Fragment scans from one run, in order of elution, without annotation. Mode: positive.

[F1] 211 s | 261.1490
#mass/charge RelativeIntensity
98.9747 1000
140.0014 510
160.0045 409
99.9788 329
159.0295 266
141.0072 200
201.0608 199
98.9851 166
158.9968 159
200.0514 159
160.0348 142
141.0345 133
244.1222 88
159.0460 71

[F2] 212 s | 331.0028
#mass/charge RelativeIntensity
98.9841 1000
314.1494 664
252.9979 579
254.9940 412
176.9876 254
174.9942 241
150.0238 200
91.0540 192
205.0860 149
149.0285 123
314.1800 92
92.0619 80
149.0236 70
211.0260 60

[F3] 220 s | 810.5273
#mass/charge RelativeIntensity
810.5272 1000
627.4606 125
751.4542 120
184.0718 33
792.5032 10
807.9396 6

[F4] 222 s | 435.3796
#mass/charge RelativeIntensity
435.3813 1000
184.0745 111
237.0731 65
352.1953 44
314.9690 27
352.2144 21
314.9427 20
84.0834 17
418.3406 15
393.2407 15
375.2280 15
356.9893 14
88.1111 14
323.2261 13

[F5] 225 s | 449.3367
#mass/charge RelativeIntensity
449.3399 1000
59.0630 585
366.1850 68
408.3605 31

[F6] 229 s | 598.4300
#mass/charge RelativeIntensity
405.3736 1000
598.4368 652
545.3776 100
563.5043 70
501.3925 69
527.4924 65
581.5099 56
545.4053 56
429.3736 55
447.3906 52
581.4184 46

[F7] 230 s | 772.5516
#mass/charge RelativeIntensity
754.5365 1000
772.5449 796
184.0720 228

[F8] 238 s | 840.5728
#mass/charge RelativeIntensity
840.5739 1000
822.5652 280
804.5503 120
184.0737 102
657.4986 26
781.5058 23
837.8636 12

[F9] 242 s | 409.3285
#mass/charge RelativeIntensity
409.3279 1000
149.0228 379
392.2910 182
150.0254 180
279.1598 52
167.0336 39
374.3210 26
168.0465 21
113.1341 17

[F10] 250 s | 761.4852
#mass/charge RelativeIntensity
761.4838 1000
219.1741 540
743.5599 140
184.0731 134
701.4041 47
179.1022 44
744.4688 42
632.3407 26
620.4785 25
185.0797 22

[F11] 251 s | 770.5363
#mass/charge RelativeIntensity
770.5295 1000
752.5240 407
184.0714 223
710.3574 42

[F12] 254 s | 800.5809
#mass/charge RelativeIntensity
782.5656 1000
800.5759 669
184.0724 179

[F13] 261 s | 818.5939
#mass/charge RelativeIntensity
818.5880 1000
800.5787 193
184.0719 127
759.4589 27
635.4656 15
718.5012 10

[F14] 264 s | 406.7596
#mass/charge RelativeIntensity
317.1791 1000
406.7606 269
397.7540 123
335.1901 65
295.1951 48

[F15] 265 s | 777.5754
#mass/charge RelativeIntensity
759.5588 1000
777.5756 694
184.0721 128
185.0775 46

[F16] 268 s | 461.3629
#mass/charge RelativeIntensity
461.3698 1000
443.3551 946
177.0525 338
149.0592 255
360.3258 178
179.0695 168
425.3461 139
429.3701 115
378.2197 113
431.2575 101
401.3412 65
366.1718 56
215.1062 49
419.3416 48

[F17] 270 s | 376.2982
#mass/charge RelativeIntensity
376.2940 1000
341.3006 420
255.9617 146
374.2806 113
256.9638 94
255.9865 83
359.3143 74
267.2776 43
372.2604 25
341.2263 24

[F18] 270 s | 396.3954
#mass/charge RelativeIntensity
338.3404 1000
59.0623 725
303.3033 156
379.2247 100
101.0646 77
162.0938 65
97.1021 63
338.3640 47

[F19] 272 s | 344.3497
#mass/charge RelativeIntensity
344.3508 1000
327.0790 437
327.0095 135
98.9846 95
174.9915 56
251.0018 46
215.0274 33
152.0608 18

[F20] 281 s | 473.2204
#mass/charge RelativeIntensity
417.1599 1000
473.2227 506
361.1935 152
147.0196 96
361.0979 80
417.2539 74
413.2680 56
165.0324 45
229.0019 44

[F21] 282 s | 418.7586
#mass/charge RelativeIntensity
341.1812 1000
359.1817 297

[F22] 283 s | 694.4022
#mass/charge RelativeIntensity
694.3987 1000
621.3120 368
579.5430 133
74.0972 86
509.1925 42
184.0689 22

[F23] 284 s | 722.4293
#mass/charge RelativeIntensity
722.4279 1000
621.3120 811
102.1282 181
509.1859 55
565.2498 48

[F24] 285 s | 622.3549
#mass/charge RelativeIntensity
510.1896 1000
566.2510 780
509.1864 355
454.1261 266
453.1221 178
223.0517 171
336.1801 164
279.1144 142
565.2479 135
335.1772 129
272.2091 120
280.1176 115
224.0538 93
434.1581 90

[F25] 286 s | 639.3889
#mass/charge RelativeIntensity
622.3131 1000
510.1884 287
566.2516 283
509.1851 117
454.1259 74
565.2476 52
336.1812 51
453.1218 45

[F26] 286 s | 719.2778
#mass/charge RelativeIntensity
719.2784 1000
184.0724 309
701.5670 54
465.3370 42
659.2414 33

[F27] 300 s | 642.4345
#mass/charge RelativeIntensity
625.4128 1000
642.4336 625
467.3753 122
507.4041 121
105.0707 96
313.2886 88
589.4675 78
385.2773 46
607.4922 45

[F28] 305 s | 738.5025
#mass/charge RelativeIntensity
738.5098 1000
697.5266 561
597.4896 304
721.5128 147
184.0724 136
313.2708 103
549.4841 88
698.5453 75
515.4504 64
638.4532 51
703.5325 50
695.0338 50
514.4514 43
597.5182 34

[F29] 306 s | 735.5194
#mass/charge RelativeIntensity
735.5174 1000
697.5238 648
705.5092 323
638.4453 221
677.5547 153
514.4582 142
675.9651 71
444.2276 71
654.4208 65
706.0032 65
698.5189 48
676.4656 38
184.0715 38
638.4932 32

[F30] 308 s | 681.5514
#mass/charge RelativeIntensity
681.5490 1000
622.4786 277
498.4827 151
468.4696 23
474.4755 14
639.3365 12

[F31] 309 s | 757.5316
#mass/charge RelativeIntensity
697.5261 1000
757.5377 738
638.4479 148
514.4554 69
184.0737 66
514.4794 51
698.4986 41

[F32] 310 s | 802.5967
#mass/charge RelativeIntensity
784.5831 1000
802.5938 559
184.0725 192

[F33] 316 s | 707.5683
#mass/charge RelativeIntensity
707.5662 1000
648.4944 263
524.4997 167
494.4886 29
492.4979 12

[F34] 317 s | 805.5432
#mass/charge RelativeIntensity
805.5550 1000
723.5367 738
787.5940 281
664.4630 163
184.0716 70
540.4744 68
746.5000 47
414.2662 36

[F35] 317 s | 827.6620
#mass/charge RelativeIntensity
809.5870 1000
184.0729 180

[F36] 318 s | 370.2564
#mass/charge RelativeIntensity
370.2580 1000
162.9454 306
361.2484 278
353.3437 172
262.2511 108
222.0196 94
118.9207 38
86.0956 26
294.2451 24
191.2083 19
186.0674 19
95.0892 14

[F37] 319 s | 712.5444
#mass/charge RelativeIntensity
712.5420 1000
701.5610 303
184.0703 128
653.4710 122
540.4637 98
529.4918 98
701.4913 86
700.4995 85
500.4852 73
664.4739 70
665.4736 49
702.5562 42
664.4441 31
700.4738 29

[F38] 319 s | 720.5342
#mass/charge RelativeIntensity
720.5268 1000
500.4817 84
518.4955 79
690.9924 42
184.0729 19
680.4306 18
280.2633 16
262.2513 13
691.4938 12
691.0250 11
680.4057 11
650.4045 10
461.8019 9
461.7814 7

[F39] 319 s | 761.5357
#mass/charge RelativeIntensity
761.5349 1000
723.5435 520
575.4951 360
731.5186 266
219.1704 256
184.0737 173
540.4662 168
724.5244 160
632.3342 156
688.3848 144
701.4814 124
664.4650 113
664.4976 105
701.9894 90

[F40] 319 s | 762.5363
#mass/charge RelativeIntensity
621.4846 1000
745.5318 529
576.5100 456
723.5428 447
732.5163 352
184.0733 302
664.4595 291
603.5063 250
313.2736 240
731.5612 214
701.4254 210
724.5507 183
724.5648 183
732.0079 153

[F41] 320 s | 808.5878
#mass/charge RelativeIntensity
808.5810 1000
790.5610 275
723.5496 204
184.0730 153
664.4636 65
649.5147 55
749.5024 33
625.5198 33
540.4783 22
649.5508 13

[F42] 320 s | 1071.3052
#mass/charge RelativeIntensity
1071.3163 1000
723.5333 149
721.0334 132
1011.4202 59
720.5302 50

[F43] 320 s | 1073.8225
#mass/charge RelativeIntensity
723.5468 1000
1073.8092 719
723.5078 378
724.5648 277
664.4788 253
665.4669 97
543.4553 65
540.4825 65
664.5132 48

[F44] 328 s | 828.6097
#mass/charge RelativeIntensity
810.5998 1000
828.6111 773
184.0724 194
551.5053 44

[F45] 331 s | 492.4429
#mass/charge RelativeIntensity
475.3001 1000
102.1261 956
429.3744 910
363.1777 799
419.2246 528
475.2762 520
447.3448 425
429.3582 364
363.1671 358
419.2478 257
165.0854 242
251.0474 233
307.1084 176
149.0261 153

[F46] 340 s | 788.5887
#mass/charge RelativeIntensity
788.5856 1000
730.5355 716
184.0732 198
770.5998 32

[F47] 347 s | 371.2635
#mass/charge RelativeIntensity
371.2667 1000
362.2570 210
162.9442 209
129.0560 195
264.2606 195
354.3692 126
362.2834 102
111.0483 85
101.0587 68
222.0138 60
184.0719 55
173.1291 53
162.9541 51
111.0405 28

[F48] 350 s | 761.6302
#mass/charge RelativeIntensity
703.5739 1000
184.0728 233

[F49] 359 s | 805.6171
#mass/charge RelativeIntensity
746.4824 1000
622.4885 844
184.0724 334
600.5067 152
621.4835 129
745.4795 91
146.9810 67
802.9875 63

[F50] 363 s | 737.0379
#mass/charge RelativeIntensity
737.0287 1000
732.5775 213
732.5306 186
732.5532 183
184.0764 153
596.4860 144
549.5069 104
528.5217 102
476.3045 64
522.5153 45
522.5411 45
187.0729 40
185.0808 40
346.0236 37

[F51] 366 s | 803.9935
#mass/charge RelativeIntensity
745.4825 1000
621.4767 235
784.6085 234
184.0689 217
621.4991 156
621.4648 139
745.5113 133
146.9772 118
621.5234 69

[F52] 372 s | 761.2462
#mass/charge RelativeIntensity
184.0723 1000
185.0753 394
186.0767 282
759.1478 46

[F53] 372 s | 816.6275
#mass/charge RelativeIntensity
758.5663 1000
184.0715 153

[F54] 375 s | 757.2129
#mass/charge RelativeIntensity
184.0726 1000
185.0756 96
125.0013 56

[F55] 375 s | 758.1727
#mass/charge RelativeIntensity
184.0717 1000
756.1509 222
124.9988 115
184.8566 84
496.3378 83
185.1671 67
184.9617 58
185.0646 55
86.0969 44

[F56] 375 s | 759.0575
#mass/charge RelativeIntensity
184.0720 1000
185.0744 135
124.9989 78
757.1461 48

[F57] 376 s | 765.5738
#mass/charge RelativeIntensity
624.5054 1000
580.5345 109
623.4982 82

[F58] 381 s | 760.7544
#mass/charge RelativeIntensity
184.0727 1000
185.0755 456
186.0770 209
758.1474 101
124.9992 47

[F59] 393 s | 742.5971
#mass/charge RelativeIntensity
601.5193 1000
184.0730 244

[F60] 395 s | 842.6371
#mass/charge RelativeIntensity
784.5854 1000
842.6284 386
184.0726 119

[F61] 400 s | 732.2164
#mass/charge RelativeIntensity
184.0724 1000
591.5280 111
185.0762 105

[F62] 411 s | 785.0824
#mass/charge RelativeIntensity
184.0734 1000
185.0767 82
785.0915 65
761.5815 64
783.5660 64
760.6011 48
782.5763 44

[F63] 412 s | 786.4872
#mass/charge RelativeIntensity
184.0730 1000
784.0929 253
125.0000 122
524.3697 81
184.8579 79
185.1691 67
184.9635 64
185.0661 55
86.0980 46

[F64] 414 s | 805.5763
#mass/charge RelativeIntensity
805.5748 1000
506.3633 161
502.3319 154
184.0742 58
663.4398 47
603.5216 43
185.0734 34
664.2661 32
603.5419 31
765.4949 19
787.6306 15
665.4442 14
622.5975 14
521.3001 13

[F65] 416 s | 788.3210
#mass/charge RelativeIntensity
184.0733 1000
185.0763 392
186.0776 167
786.0911 105
125.0001 41

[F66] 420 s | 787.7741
#mass/charge RelativeIntensity
184.0732 1000
185.0757 388
785.0952 167
124.9998 77

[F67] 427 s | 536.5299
#mass/charge RelativeIntensity
536.5315 1000
265.2722 330
264.2690 174
266.2754 170
518.5220 76
283.2820 45
506.5233 28
253.2715 25
282.2802 23
284.2859 22
252.2679 16

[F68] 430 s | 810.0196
#mass/charge RelativeIntensity
184.0725 1000
750.5098 188
626.5190 148
784.5607 47
807.9951 45
784.6111 44

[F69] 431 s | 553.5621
#mass/charge RelativeIntensity
535.5286 1000
265.2713 417
264.2680 354
517.5160 106
283.2818 50

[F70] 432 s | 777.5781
#mass/charge RelativeIntensity
386.2772 1000
385.2727 996
392.2921 554
393.2961 518
636.5439 466
184.0730 85
759.5535 79
294.3145 71
775.1246 58
295.3186 49
308.2977 44
307.3017 42

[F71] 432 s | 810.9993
#mass/charge RelativeIntensity
184.0725 1000
786.6235 163
808.6600 77
808.5797 72
787.6151 49
808.0288 41
785.6470 41

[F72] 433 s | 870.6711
#mass/charge RelativeIntensity
812.6176 1000
184.0723 113

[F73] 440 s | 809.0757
#mass/charge RelativeIntensity
749.5597 1000
625.5677 530
184.0745 379
784.5714 279
750.5180 219
748.5516 190
748.5835 166
749.6179 139
774.5814 123
626.5270 123
625.4974 123
749.4983 121
807.0093 111
796.6256 83

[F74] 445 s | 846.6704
#mass/charge RelativeIntensity
788.6149 1000
184.0726 133

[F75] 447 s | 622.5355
#mass/charge RelativeIntensity
587.5045 1000
622.5386 439
337.2743 232
325.2722 186
605.5193 82

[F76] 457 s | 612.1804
#mass/charge RelativeIntensity
577.5089 1000
612.1793 459
314.2766 150
576.5060 137
338.2770 121
339.2815 112
313.2699 109
357.0677 90
315.2774 76
355.0728 72
340.2902 61
337.2672 55

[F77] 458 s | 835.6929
#mass/charge RelativeIntensity
776.5913 1000
652.5992 538

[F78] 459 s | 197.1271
#mass/charge RelativeIntensity
197.1300 1000
113.0340 647
155.1231 381
155.0825 338
141.0903 333
155.9739 287
72.9389 218
113.0526 136
114.9483 109
180.1289 103
155.0746 64
155.0948 64
151.0523 63
155.0395 32

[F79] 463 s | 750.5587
#mass/charge RelativeIntensity
750.5626 1000
184.0711 407
575.5026 238
477.3246 158
185.0770 126
715.5897 104
88.1184 94
186.0792 90
451.3025 71
577.5166 68
748.2203 57
453.3267 44
626.5682 39
577.5020 37

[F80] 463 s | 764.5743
#mass/charge RelativeIntensity
579.5402 1000
577.5177 545
184.0732 488
623.5038 232
185.0773 170
663.4569 157
186.0760 120
491.3340 103
729.5764 94
705.4898 46

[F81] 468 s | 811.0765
#mass/charge RelativeIntensity
751.5727 1000
627.5863 651
184.0729 284
752.5889 237
626.5878 139
750.5690 129
630.6179 83
808.5779 78
786.6008 72
628.5847 70
793.6644 64
792.6703 60
587.5917 46
185.0799 44

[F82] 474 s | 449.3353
#mass/charge RelativeIntensity
59.0643 1000
419.3306 568
366.2431 152
366.2201 76

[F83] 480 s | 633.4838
#mass/charge RelativeIntensity
633.4841 1000
264.2711 47

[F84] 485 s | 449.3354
#mass/charge RelativeIntensity
449.3357 1000
59.0632 843
419.8271 420
420.3182 394
428.8102 212
420.3753 210
236.9874 118
419.3356 52

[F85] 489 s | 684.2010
#mass/charge RelativeIntensity
684.2002 1000
429.0896 295
341.0153 213
355.0712 108
281.0523 60
221.0817 41
267.0010 33
207.0311 24
489.0574 19
147.0656 17
295.0975 15

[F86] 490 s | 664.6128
#mass/charge RelativeIntensity
629.5498 1000
646.6132 254
647.5599 206
367.3211 172
339.2893 150
365.3034 139
337.2736 121
264.2690 58
628.6022 56
616.6009 50

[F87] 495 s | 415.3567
#mass/charge RelativeIntensity
415.3625 1000
151.0756 748
177.0894 281
205.1163 272
191.1044 219
397.3241 169
219.1313 94
398.2953 84
88.1101 60
191.1172 44
237.2269 33

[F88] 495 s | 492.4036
#mass/charge RelativeIntensity
102.1291 1000
492.4009 445
475.3002 374
363.1796 324
475.4187 214
363.1626 175
391.2883 146
149.0596 134
102.1425 132
419.2365 100
419.3636 100
251.0453 97
433.3156 77
307.1074 64

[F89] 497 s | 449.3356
#mass/charge RelativeIntensity
59.0637 1000
419.3361 638
428.8341 298
410.3376 243
366.2090 206
419.8527 49
410.3274 49

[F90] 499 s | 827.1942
#mass/charge RelativeIntensity
827.1840 1000
184.0725 722
816.7015 625
815.7045 597
778.6066 227
779.6202 222
655.6127 100
654.6284 62
654.5938 58
810.6214 56
797.6476 51
632.6232 48
817.7070 39
633.6249 34

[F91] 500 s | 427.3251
#mass/charge RelativeIntensity
427.3299 1000
418.3223 173
162.9465 117
185.1142 111
222.0210 81
264.2703 78
418.3427 31
88.1128 28
180.9530 27
184.0715 21
222.0082 15
136.9314 12

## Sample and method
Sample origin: Homo sapiens
Material: plasma
Project: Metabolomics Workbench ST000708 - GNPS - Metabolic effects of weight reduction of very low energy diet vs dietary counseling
